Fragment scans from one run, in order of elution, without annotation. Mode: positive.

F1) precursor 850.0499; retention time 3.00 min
peak	mz	relative abundance [%]
1	223.9356	9
2	227.9190	15
3	234.9603	10
4	238.9562	9
5	267.0678	9
6	267.1548	8
7	342.0262	11
8	343.0000	8
9	366.9647	9
10	378.7830	9
11	387.0634	10
12	442.9648	11
13	452.9390	10
14	486.8266	10
15	493.5078	8
16	500.9039	9
17	536.9833	9
18	651.3102	8
19	674.9716	10
20	716.1152	9
21	807.9349	9
22	808.0029	100
23	809.0117	10
24	810.0250	9
25	819.2106	14
26	846.0739	9
27	848.5115	9
28	850.0522	53

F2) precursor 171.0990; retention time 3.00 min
peak	mz	relative abundance [%]
1	114.9340	14
2	115.1240	10
3	130.0082	14
4	131.9290	12
5	134.9422	17
6	136.0859	6
7	149.9372	9
8	155.1088	16
9	165.0465	21
10	167.9533	12
11	171.0995	100

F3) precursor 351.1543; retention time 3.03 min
peak	mz	relative abundance [%]
1	113.1500	6
2	118.9960	5
3	135.1147	16
4	140.0652	7
5	141.9952	9
6	161.0807	12
7	163.0395	9
8	164.0895	8
9	166.0815	9
10	171.9851	9
11	174.0937	7
12	191.0848	23
13	192.0945	12
14	205.0941	19
15	215.1176	6
16	223.1249	9
17	249.0363	7
18	249.9839	9
19	250.9878	6
20	253.0302	9
21	255.0673	7
22	266.0256	7
23	273.0145	6
24	288.9241	6
25	289.0140	6
26	300.1220	5
27	327.0013	8
28	351.1531	100

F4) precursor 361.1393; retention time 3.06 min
peak	mz	relative abundance [%]
1	126.0214	9
2	135.0058	8
3	137.0479	11
4	158.9533	9
5	160.0772	9
6	183.1023	10
7	190.0887	9
8	200.0916	9
9	208.0538	9
10	214.1103	16
11	228.1221	12
12	241.0988	23
13	255.1108	35
14	264.0302	9
15	273.1206	36
16	274.1328	15
17	283.1130	22
18	284.1110	16
19	298.0734	9
20	299.1332	9
21	301.1141	8
22	322.1395	8
23	327.1350	8
24	333.1366	15
25	339.2214	15
26	343.1379	42
27	359.1550	11
28	361.1414	100

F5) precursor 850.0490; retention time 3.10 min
peak	mz	relative abundance [%]
1	171.1029	12
2	185.9486	9
3	186.8909	8
4	210.0411	8
5	227.9272	9
6	248.9176	8
7	250.9721	8
8	282.1132	8
9	286.0440	8
10	324.0739	8
11	335.1873	8
12	345.0762	9
13	359.9449	13
14	377.2537	8
15	502.2567	9
16	509.1491	8
17	545.9453	8
18	560.9230	8
19	563.9667	9
20	596.8427	12
21	641.0936	8
22	660.0838	9
23	675.2183	8
24	732.9041	8
25	746.9415	10
26	786.8035	9
27	807.9984	100
28	809.0007	22

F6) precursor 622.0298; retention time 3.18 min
peak	mz	relative abundance [%]
1	186.9667	2
2	190.9770	2
3	225.9349	3
4	227.9233	2
5	246.9186	3
6	254.9256	2
7	267.9381	7
8	269.9346	2
9	270.0013	2
10	291.9406	3
11	292.9233	2
12	312.8120	2
13	331.9503	3
14	332.9414	3
15	351.9662	3
16	353.9461	2
17	373.9673	5
18	393.9583	2
19	394.9576	2
20	415.9693	4
21	420.1485	2
22	454.7253	2
23	457.9919	2
24	477.1836	2
25	540.0068	11
26	558.0214	2
27	579.0328	2
28	622.0270	100

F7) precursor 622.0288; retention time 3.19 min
peak	mz	relative abundance [%]
1	127.0882	3
2	131.0019	3
3	190.9825	2
4	213.1046	2
5	227.9256	4
6	229.0757	3
7	241.9737	2
8	243.9470	3
9	245.9361	4
10	248.9767	2
11	250.9113	3
12	267.9386	3
13	274.9290	3
14	289.9435	6
15	306.2472	2
16	373.9581	4
17	393.9771	4
18	411.9824	5
19	455.7478	2
20	458.9855	2
21	490.5359	3
22	538.4547	2
23	540.0097	11
24	542.0109	2
25	548.9438	2
26	549.8917	2
27	561.1733	2
28	622.0281	100

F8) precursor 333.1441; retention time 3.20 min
peak	mz	relative abundance [%]
1	136.0751	3
2	138.0549	2
3	148.0741	2
4	161.0711	2
5	162.0909	3
6	172.0771	2
7	174.0902	7
8	188.0697	3
9	190.0863	6
10	191.0817	21
11	191.1153	2
12	198.0743	2
13	212.0946	2
14	213.0979	2
15	215.1169	5
16	216.1016	12
17	217.1038	2
18	231.1099	4
19	232.1178	2
20	233.1315	3
21	243.1122	3
22	269.1273	2
23	275.1065	2
24	287.1375	2
25	297.1203	1
26	315.1341	12
27	331.2124	3
28	333.1458	100

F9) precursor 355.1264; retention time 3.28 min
peak	mz	relative abundance [%]
1	115.0864	9
2	181.0788	8
3	199.0382	11
4	207.0998	15
5	209.9582	10
6	222.9343	8
7	246.0595	7
8	249.0206	10
9	263.9908	6
10	268.1198	15
11	271.9632	6
12	279.1100	9
13	294.9355	9
14	297.1282	5
15	314.9319	6
16	322.9632	8
17	323.1018	23
18	324.1021	6
19	338.2111	5
20	353.1457	10
21	353.2032	22
22	353.2450	7
23	355.1287	100

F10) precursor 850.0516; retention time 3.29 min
peak	mz	relative abundance [%]
1	156.9501	8
2	195.9628	8
3	201.1403	7
4	228.9107	10
5	246.9447	8
6	248.8486	8
7	248.9105	13
8	268.9633	10
9	298.0517	8
10	299.9258	7
11	306.9550	8
12	342.9322	9
13	360.0421	11
14	361.0002	7
15	463.0013	10
16	479.9173	9
17	537.0825	8
18	567.9636	7
19	616.7156	7
20	626.5629	7
21	655.9332	10
22	675.9885	8
23	740.0087	8
24	807.9298	8
25	808.0027	100
26	808.3373	9
27	808.9433	8
28	808.9895	10

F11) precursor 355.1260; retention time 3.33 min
peak	mz	relative abundance [%]
1	279.1096	13
2	323.1007	100
3	324.1001	14
4	355.1271	53

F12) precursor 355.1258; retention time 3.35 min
peak	mz	relative abundance [%]
1	86.0945	6
2	150.0552	5
3	184.0856	5
4	187.0580	5
5	197.1461	5
6	205.0930	5
7	208.0732	5
8	211.0908	7
9	224.0928	6
10	230.9975	5
11	232.0440	6
12	269.1198	6
13	279.1090	11
14	279.1628	8
15	280.1184	12
16	285.1660	6
17	289.0959	5
18	289.1354	5
19	303.1552	6
20	307.1450	9
21	313.1996	5
22	323.0110	6
23	323.1003	100
24	324.1089	23
25	335.1910	5
26	337.2110	8
27	353.0703	10
28	355.1284	87

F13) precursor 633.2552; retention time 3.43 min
peak	mz	relative abundance [%]
1	86.0982	6
2	169.0752	7
3	171.0878	6
4	211.1672	6
5	218.8160	7
6	227.1172	17
7	255.1119	42
8	282.2242	6
9	283.1049	8
10	284.0978	5
11	301.1203	100
12	302.1193	13
13	328.9694	8
14	340.0747	6
15	355.1205	7
16	357.0612	7
17	397.2023	6
18	405.0683	6
19	430.1337	5
20	443.0013	9
21	447.1839	5
22	515.2451	7
23	519.1489	6
24	532.0917	7
25	562.5070	6
26	564.1018	6
27	592.5029	7
28	617.2230	9

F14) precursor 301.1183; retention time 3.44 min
peak	mz	relative abundance [%]
1	185.1038	5
2	196.0740	4
3	198.0807	4
4	211.0857	5
5	211.1214	5
6	212.0924	7
7	240.0888	7
8	241.0959	25
9	255.1133	29
10	283.1082	100
11	284.1117	15
12	299.1414	14
13	301.1187	53

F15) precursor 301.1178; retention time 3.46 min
peak	mz	relative abundance [%]
1	157.0736	12
2	161.0667	12
3	163.0110	11
4	166.1268	14
5	170.0918	12
6	185.0372	11
7	189.0385	12
8	203.0193	10
9	211.0798	17
10	212.0915	17
11	216.0956	14
12	216.9700	13
13	223.0947	15
14	224.0841	13
15	225.0989	12
16	227.0795	11
17	239.1179	13
18	241.0903	23
19	245.1123	11
20	249.2069	11
21	251.8038	15
22	255.1138	63
23	255.1430	11
24	270.0996	12
25	271.1461	17
26	283.1112	100
27	299.1372	77
28	301.1209	72

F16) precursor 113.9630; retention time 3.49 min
peak	mz	relative abundance [%]
1	90.9453	4
2	100.9404	8
3	105.0376	12
4	113.9630	100

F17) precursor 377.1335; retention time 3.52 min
peak	mz	relative abundance [%]
1	118.0673	10
2	135.0805	16
3	137.0994	13
4	144.0783	12
5	195.9515	11
6	205.0968	13
7	206.1021	11
8	217.0762	14
9	245.0570	14
10	257.0411	19
11	259.1031	12
12	260.0862	11
13	278.0548	12
14	287.1157	11
15	295.0505	10
16	295.1096	11
17	299.1049	21
18	300.1027	17
19	307.8769	11
20	317.1104	19
21	319.1144	11
22	319.1941	10
23	335.0185	16
24	341.1340	14
25	347.1031	11
26	366.0406	10
27	375.1462	11
28	377.1337	100

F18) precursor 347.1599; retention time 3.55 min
peak	mz	relative abundance [%]
1	84.0821	3
2	99.0458	3
3	128.0446	4
4	136.0659	3
5	139.0768	4
6	146.0941	3
7	160.0852	3
8	172.1046	4
9	175.0445	3
10	175.0916	3
11	185.0995	4
12	187.1201	6
13	189.0397	3
14	214.1124	3
15	215.1177	42
16	216.1189	10
17	225.0492	3
18	228.1163	3
19	243.1049	3
20	244.7473	3
21	261.1517	3
22	269.1355	4
23	301.1614	6
24	315.1381	6
25	316.1386	4
26	329.1457	4
27	345.1190	3
28	347.1612	100

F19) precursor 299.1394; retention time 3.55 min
peak	mz	relative abundance [%]
1	86.0971	5
2	102.9685	7
3	113.0575	5
4	125.0484	4
5	130.0518	4
6	178.0894	4
7	180.0810	4
8	184.1319	5
9	196.0594	4
10	197.1029	6
11	206.0798	8
12	209.1039	5
13	210.0782	5
14	211.1174	8
15	219.0813	7
16	238.1005	8
17	241.1226	4
18	254.9728	4
19	256.1183	5
20	258.1257	11
21	266.9848	5
22	271.1149	5
23	273.1425	10
24	274.9337	6
25	279.2341	7
26	282.1466	5
27	284.1134	5
28	299.1407	100

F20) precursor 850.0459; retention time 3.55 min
peak	mz	relative abundance [%]
1	134.0456	13
2	154.9959	13
3	167.0351	13
4	170.9921	17
5	183.9537	14
6	212.1013	14
7	212.1474	16
8	227.1890	22
9	249.1824	15
10	253.0939	17
11	283.1017	13
12	294.9207	14
13	299.9216	14
14	319.9171	13
15	340.9843	12
16	356.3723	16
17	383.0405	15
18	445.1397	16
19	446.1364	12
20	527.0767	14
21	549.0015	15
22	585.3007	18
23	657.2292	18
24	673.1886	18
25	808.0084	100
26	809.0209	21
27	837.9470	23
28	850.0566	22

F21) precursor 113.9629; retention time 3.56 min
peak	mz	relative abundance [%]
1	88.0213	13
2	90.9505	12
3	91.9450	11
4	113.9636	100

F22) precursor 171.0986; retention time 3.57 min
peak	mz	relative abundance [%]
1	90.8989	10
2	107.0853	19
3	110.9780	14
4	111.0802	12
5	128.0102	13
6	128.0397	12
7	128.0698	12
8	129.0171	11
9	131.9261	23
10	132.0025	16
11	145.0752	14
12	150.0127	12
13	150.9518	8
14	151.9957	8
15	155.9730	11
16	171.0979	100

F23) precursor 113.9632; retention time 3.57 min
peak	mz	relative abundance [%]
1	95.0462	12
2	99.0205	12
3	100.9424	10
4	113.9629	100

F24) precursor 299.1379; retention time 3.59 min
peak	mz	relative abundance [%]
1	93.0694	8
2	101.0610	8
3	113.9944	6
4	125.0969	6
5	146.0549	6
6	182.0872	8
7	184.1153	6
8	185.9034	6
9	199.1179	9
10	200.9216	6
11	211.0230	8
12	212.1308	19
13	217.0726	8
14	225.1057	8
15	225.1351	7
16	227.0406	6
17	227.1145	11
18	229.0949	9
19	237.1107	10
20	240.1095	7
21	249.1946	6
22	253.1360	10
23	269.1352	7
24	271.1469	8
25	283.1108	9
26	284.1222	6
27	284.9056	6
28	299.1414	100

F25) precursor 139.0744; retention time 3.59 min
peak	mz	relative abundance [%]
1	79.0211	16
2	80.9456	4
3	85.0276	7
4	95.0841	7
5	123.0564	5
6	125.0476	9
7	139.0740	100

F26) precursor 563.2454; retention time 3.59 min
peak	mz	relative abundance [%]
1	89.0510	7
2	151.9612	15
3	181.0444	8
4	199.0218	17
5	208.1229	9
6	211.0006	14
7	213.1286	9
8	226.9592	8
9	249.1521	10
10	331.2232	10
11	338.2235	9
12	349.1047	8
13	355.1479	7
14	369.9215	8
15	387.2174	51
16	388.2136	18
17	389.2439	9
18	405.2188	11
19	410.1944	10
20	456.1735	10
21	474.1199	10
22	498.4893	8
23	501.1201	7
24	517.9769	16
25	545.3028	7
26	560.1567	8
27	561.3875	8
28	563.2500	100

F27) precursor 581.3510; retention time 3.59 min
peak	mz	relative abundance [%]
1	116.9915	6
2	123.0792	10
3	140.9586	6
4	169.0474	7
5	169.9341	6
6	249.9037	5
7	261.1648	7
8	265.1958	6
9	268.9752	8
10	281.0519	9
11	287.0943	8
12	297.1689	8
13	299.1476	16
14	309.0995	7
15	332.1373	7
16	347.2180	8
17	360.9314	5
18	381.0342	8
19	419.1170	5
20	421.9426	6
21	439.8572	6
22	454.9980	5
23	486.5902	6
24	498.4860	6
25	508.9230	7
26	527.0500	7
27	545.0847	7
28	581.3472	100

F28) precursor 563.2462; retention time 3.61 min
peak	mz	relative abundance [%]
1	94.9439	11
2	103.0827	14
3	111.0475	14
4	155.1361	12
5	173.9718	14
6	179.0809	12
7	199.0006	20
8	245.8741	14
9	259.0978	11
10	264.9877	11
11	275.0264	12
12	295.0068	10
13	301.2073	11
14	332.9857	19
15	347.2285	11
16	348.2275	12
17	388.2230	14
18	442.1516	11
19	443.1326	12
20	464.2354	12
21	483.0729	17
22	484.5516	10
23	502.3495	15
24	509.0654	12
25	519.0026	17
26	544.2051	12
27	556.9044	12
28	563.2490	100

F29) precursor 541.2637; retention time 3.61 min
peak	mz	relative abundance [%]
1	117.0682	16
2	120.0811	15
3	135.1117	29
4	149.1305	14
5	229.9272	15
6	232.8588	14
7	248.1294	18
8	279.0691	15
9	286.9280	15
10	291.2025	15
11	317.1831	18
12	329.2131	46
13	331.3677	16
14	333.0811	20
15	347.2191	90
16	348.2232	16
17	365.2280	73
18	366.2419	20
19	369.1516	15
20	404.4811	20
21	438.0529	15
22	447.0097	16
23	498.4918	79
24	498.9867	40
25	507.1835	15
26	507.5006	100
27	512.2934	15
28	538.3143	15

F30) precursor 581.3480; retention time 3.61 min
peak	mz	relative abundance [%]
1	137.0396	4
2	214.0870	4
3	243.1731	5
4	244.9177	4
5	255.0648	4
6	264.7404	6
7	297.0542	5
8	297.1736	4
9	321.9476	4
10	329.8005	4
11	343.1993	5
12	365.1915	5
13	366.0726	4
14	388.9124	8
15	391.2004	4
16	405.1348	5
17	433.9695	4
18	448.0401	4
19	450.8863	4
20	454.0421	6
21	465.2148	4
22	475.9915	4
23	495.5544	4
24	512.0892	4
25	541.0320	5
26	547.4805	4
27	579.3103	4
28	581.3527	100

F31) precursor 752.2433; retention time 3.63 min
peak	mz	relative abundance [%]
1	120.1444	8
2	227.1188	8
3	236.0317	9
4	259.1014	12
5	266.1450	9
6	301.1198	15
7	421.1960	12
8	431.9429	9
9	449.2033	10
10	450.2094	10
11	462.9753	8
12	463.2134	11
13	465.2238	22
14	523.2220	13
15	537.0009	10
16	538.2583	16
17	552.1927	8
18	567.2196	9
19	568.2480	9
20	582.2478	100
21	583.2403	23
22	613.2184	9
23	689.8079	10
24	713.2857	11
25	733.8314	8
26	734.2399	36
27	735.2369	12
28	752.2479	13

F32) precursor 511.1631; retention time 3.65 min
peak	mz	relative abundance [%]
1	175.0428	16
2	193.0526	9
3	231.0666	4
4	249.0806	4
5	275.0590	61
6	276.0601	6
7	293.0696	100
8	294.0710	12
9	311.0812	23
10	511.1647	47

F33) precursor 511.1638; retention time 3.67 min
peak	mz	relative abundance [%]
1	163.0882	6
2	165.0888	5
3	175.0432	22
4	193.0538	16
5	215.0827	4
6	229.0487	8
7	249.0780	9
8	260.8386	5
9	265.0712	6
10	275.0572	52
11	276.0628	9
12	277.0905	5
13	279.1168	5
14	292.9462	4
15	293.0267	6
16	293.0697	100
17	294.0746	13
18	296.0880	5
19	301.1125	4
20	311.0836	15
21	316.2402	4
22	326.9985	5
23	393.1159	6
24	430.0298	5
25	474.4972	4
26	508.3101	13
27	509.2624	6
28	511.1621	59

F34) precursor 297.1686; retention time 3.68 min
peak	mz	relative abundance [%]
1	104.1059	5
2	117.0677	8
3	123.0400	6
4	145.0993	12
5	150.9669	4
6	163.0741	20
7	167.0688	4
8	173.0959	6
9	191.1070	100
10	192.1116	19
11	195.0891	4
12	219.1066	33
13	220.1015	4
14	225.1038	4
15	230.0120	4
16	239.1134	5
17	255.1231	6
18	255.9618	4
19	272.1410	4

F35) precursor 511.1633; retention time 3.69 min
peak	mz	relative abundance [%]
1	166.0746	20
2	183.0511	21
3	209.8581	16
4	259.0589	17
5	269.0942	28
6	275.0591	16
7	293.0715	27
8	299.0997	16
9	311.0960	20
10	314.1223	19
11	315.2405	16
12	316.1194	24
13	330.9530	18
14	333.1533	16
15	337.2115	17
16	376.1632	25
17	401.0337	19
18	448.1805	35
19	466.1937	27
20	467.1972	16
21	473.5365	17
22	476.1840	17
23	477.1769	16
24	494.1922	100
25	495.2213	17
26	506.3640	25
27	508.3128	23
28	509.3307	18

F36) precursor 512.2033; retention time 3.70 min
peak	mz	relative abundance [%]
1	138.0547	14
2	141.0716	16
3	184.9804	14
4	209.0876	24
5	216.0868	16
6	227.0355	16
7	229.0756	14
8	243.1136	19
9	259.0893	14
10	265.1011	14
11	280.2119	14
12	297.1297	15
13	304.9351	19
14	315.1308	14
15	317.8586	15
16	332.1345	20
17	343.1061	16
18	355.9435	16
19	393.1372	19
20	407.1679	21
21	448.1965	17
22	466.2002	14
23	472.9876	14
24	476.1848	22
25	478.1910	14
26	494.1966	43
27	495.1943	100
28	512.2060	82

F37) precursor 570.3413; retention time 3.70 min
peak	mz	relative abundance [%]
1	86.0899	14
2	89.0578	11
3	104.1125	20
4	124.9986	16
5	135.0018	24
6	166.0632	14
7	184.0500	12
8	184.0718	60
9	216.9719	12
10	266.8915	13
11	279.0945	12
12	318.8284	15
13	335.1125	11
14	347.0076	18
15	351.2603	16
16	384.7109	15
17	392.0273	17
18	396.1988	11
19	427.6996	15
20	431.9702	13
21	452.2228	16
22	462.9532	15
23	487.9890	14
24	524.2785	33
25	526.8899	17
26	540.1927	12
27	564.4814	16
28	570.3441	100

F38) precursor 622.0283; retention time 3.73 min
peak	mz	relative abundance [%]
1	167.9996	2
2	200.8320	2
3	212.9197	3
4	227.9231	5
5	229.9199	2
6	232.9851	2
7	246.9178	4
8	265.9431	2
9	267.9388	3
10	270.9142	2
11	274.9427	2
12	285.9268	2
13	287.9454	3
14	290.9305	2
15	319.1729	2
16	391.1481	2
17	393.9702	4
18	415.9758	3
19	455.9849	3
20	476.0000	3
21	477.9773	3
22	484.8843	2
23	507.0320	2
24	540.0065	12
25	541.0085	2
26	600.9359	2
27	620.4150	3
28	622.0287	100

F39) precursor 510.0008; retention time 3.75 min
peak	mz	relative abundance [%]
1	82.9407	7
2	167.0269	7
3	187.0177	6
4	191.0902	8
5	194.0751	7
6	197.8779	7
7	199.0297	8
8	199.0709	8
9	238.9925	7
10	254.9460	6
11	257.9831	7
12	261.0202	6
13	263.1335	7
14	269.1298	9
15	271.1028	7
16	318.8547	7
17	324.9298	7
18	396.1854	5
19	428.8010	9
20	434.9060	5
21	439.4457	5
22	451.0273	6
23	479.1783	6
24	485.7914	6
25	507.3149	100
26	507.8139	7
27	508.2195	9
28	508.3135	30

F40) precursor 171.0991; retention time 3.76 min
peak	mz	relative abundance [%]
1	113.0951	7
2	115.0707	9
3	119.0453	11
4	126.0881	14
5	131.9212	11
6	137.0535	16
7	148.0494	13
8	150.0118	9
9	153.0926	4
10	156.0615	12
11	166.9530	9
12	171.0998	100

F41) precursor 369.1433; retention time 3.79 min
peak	mz	relative abundance [%]
1	81.0723	12
2	111.0380	11
3	117.0891	11
4	119.1029	13
5	123.1154	11
6	125.0313	11
7	141.0942	18
8	142.9437	17
9	152.0706	12
10	176.9949	12
11	184.9036	11
12	192.9767	13
13	198.9301	18
14	209.9997	12
15	237.1102	11
16	247.0844	13
17	253.1010	16
18	279.1117	23
19	281.1360	14
20	293.1775	12
21	302.2040	12
22	305.2123	16
23	323.0999	32
24	325.6519	16
25	326.8787	15
26	331.2202	21
27	356.8806	16
28	369.1480	100

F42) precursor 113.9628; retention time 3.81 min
peak	mz	relative abundance [%]
1	83.0599	7
2	84.0788	8
3	92.9515	9
4	99.0045	6
5	113.9645	100

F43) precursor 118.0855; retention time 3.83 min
peak	mz	relative abundance [%]
1	76.9327	5
2	88.0179	10
3	100.9425	6
4	112.0336	10
5	118.0855	100

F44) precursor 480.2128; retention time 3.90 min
peak	mz	relative abundance [%]
1	136.9215	18
2	146.0592	17
3	153.0711	12
4	182.0849	11
5	194.0805	40
6	199.0831	11
7	210.0932	14
8	211.0867	15
9	253.1077	12
10	256.1160	15
11	272.1112	16
12	275.7996	11
13	277.0035	11
14	287.1362	23
15	288.1502	47
16	289.2094	14
17	299.1365	100
18	304.9057	11
19	306.0722	13
20	312.9730	14
21	345.9886	14
22	379.0964	12
23	392.1945	28
24	442.9868	11
25	452.2175	35
26	462.2641	11
27	477.2514	14
28	480.2171	97

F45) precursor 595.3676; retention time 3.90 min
peak	mz	relative abundance [%]
1	96.0903	5
2	101.0574	6
3	104.1106	8
4	129.0998	7
5	130.9775	5
6	153.1077	6
7	184.0745	21
8	226.9457	9
9	255.1140	5
10	256.1105	6
11	286.9469	5
12	293.1318	7
13	298.9467	7
14	299.1011	6
15	329.1119	5
16	377.1531	5
17	387.0034	6
18	393.9465	5
19	445.0089	6
20	484.2167	5
21	517.1310	6
22	520.9556	5
23	540.1544	6
24	556.1143	6
25	560.2134	5
26	562.2075	6
27	581.2555	9
28	595.3669	100

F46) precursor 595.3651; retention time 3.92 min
peak	mz	relative abundance [%]
1	80.9475	5
2	132.1031	4
3	183.0624	4
4	184.0731	13
5	217.0879	6
6	223.0331	4
7	227.2459	5
8	260.0170	4
9	270.9279	6
10	276.9158	4
11	289.7730	4
12	292.9335	5
13	311.0772	4
14	332.1868	5
15	419.0388	3
16	466.0862	4
17	481.0544	4
18	482.2078	4
19	494.9644	4
20	535.1060	4
21	545.0964	4
22	574.3140	7
23	576.3020	4
24	578.3322	4
25	581.2382	4
26	592.3190	4
27	593.3448	4
28	595.3651	100

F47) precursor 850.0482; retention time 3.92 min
peak	mz	relative abundance [%]
1	129.1030	7
2	130.1082	6
3	149.0430	6
4	157.0827	8
5	211.1594	7
6	227.9335	10
7	236.9604	8
8	247.9347	6
9	249.0527	7
10	286.9794	6
11	319.9265	7
12	411.1987	10
13	511.0197	12
14	518.8406	6
15	528.2256	7
16	563.9702	6
17	565.9924	6
18	619.6446	7
19	624.8639	7
20	643.2227	6
21	675.9822	7
22	733.0529	6
23	765.3990	6
24	807.9306	13
25	808.0003	100
26	808.9899	16
27	835.9083	7
28	850.0446	21

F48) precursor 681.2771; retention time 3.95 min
peak	mz	relative abundance [%]
1	164.0992	16
2	188.0674	28
3	189.1038	16
4	204.0801	19
5	205.0969	20
6	210.0895	18
7	226.8133	15
8	249.1122	23
9	255.0054	18
10	256.0788	15
11	272.0331	15
12	276.8368	15
13	299.1424	22
14	314.0620	20
15	315.1398	16
16	346.1271	21
17	364.1463	20
18	437.9173	17
19	439.0797	17
20	466.2051	15
21	469.1856	16
22	509.8528	20
23	514.8880	15
24	568.0487	25
25	631.2361	16
26	649.2501	100
27	651.2446	17
28	681.2743	41

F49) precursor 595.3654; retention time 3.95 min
peak	mz	relative abundance [%]
1	79.8872	9
2	126.0185	7
3	163.0021	7
4	163.1093	6
5	166.9391	8
6	184.0700	5
7	186.1366	8
8	209.1095	8
9	216.1255	7
10	313.0160	6
11	319.0558	7
12	336.9309	6
13	341.1221	7
14	344.9713	7
15	364.0704	7
16	393.0963	6
17	446.0374	6
18	449.2131	8
19	490.1053	8
20	498.0738	7
21	502.0818	8
22	533.0901	5
23	574.3120	14
24	591.9464	9
25	592.2844	5
26	592.3281	10
27	593.3466	7
28	595.3635	100

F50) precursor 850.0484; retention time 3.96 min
peak	mz	relative abundance [%]
1	80.9461	9
2	135.0006	7
3	143.0822	7
4	173.0789	7
5	185.0923	7
6	186.1254	8
7	253.1326	10
8	255.1348	7
9	255.1586	7
10	258.1469	8
11	266.0364	10
12	313.1044	8
13	315.0540	7
14	469.7440	12
15	476.9369	7
16	484.9713	8
17	498.8047	8
18	521.9645	9
19	581.9724	8
20	583.6137	9
21	658.6617	8
22	724.8501	11
23	808.0005	100
24	808.5055	7
25	808.9980	18
26	810.0082	9
27	846.3272	14
28	850.0397	28

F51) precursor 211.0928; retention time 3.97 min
peak	mz	relative abundance [%]
1	82.9448	11
2	99.0010	10
3	101.0831	12
4	115.0536	11
5	115.9995	9
6	126.9992	15
7	129.9419	4
8	129.9678	6
9	140.0099	10
10	154.9417	6
11	156.0373	9
12	166.9478	12
13	167.9913	19
14	171.0335	12
15	187.9997	8
16	193.1398	10
17	193.9264	5
18	211.0936	100

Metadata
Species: Homo sapiens
Instrument: maXis 4G
Preparation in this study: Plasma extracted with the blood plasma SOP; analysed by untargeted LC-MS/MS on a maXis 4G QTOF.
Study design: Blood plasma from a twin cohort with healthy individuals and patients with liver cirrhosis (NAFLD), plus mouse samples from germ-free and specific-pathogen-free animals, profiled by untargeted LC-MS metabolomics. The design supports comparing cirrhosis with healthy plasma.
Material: blood plasma
Clinical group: liver cirrhosis
Project: Nobel twin study blood plasma
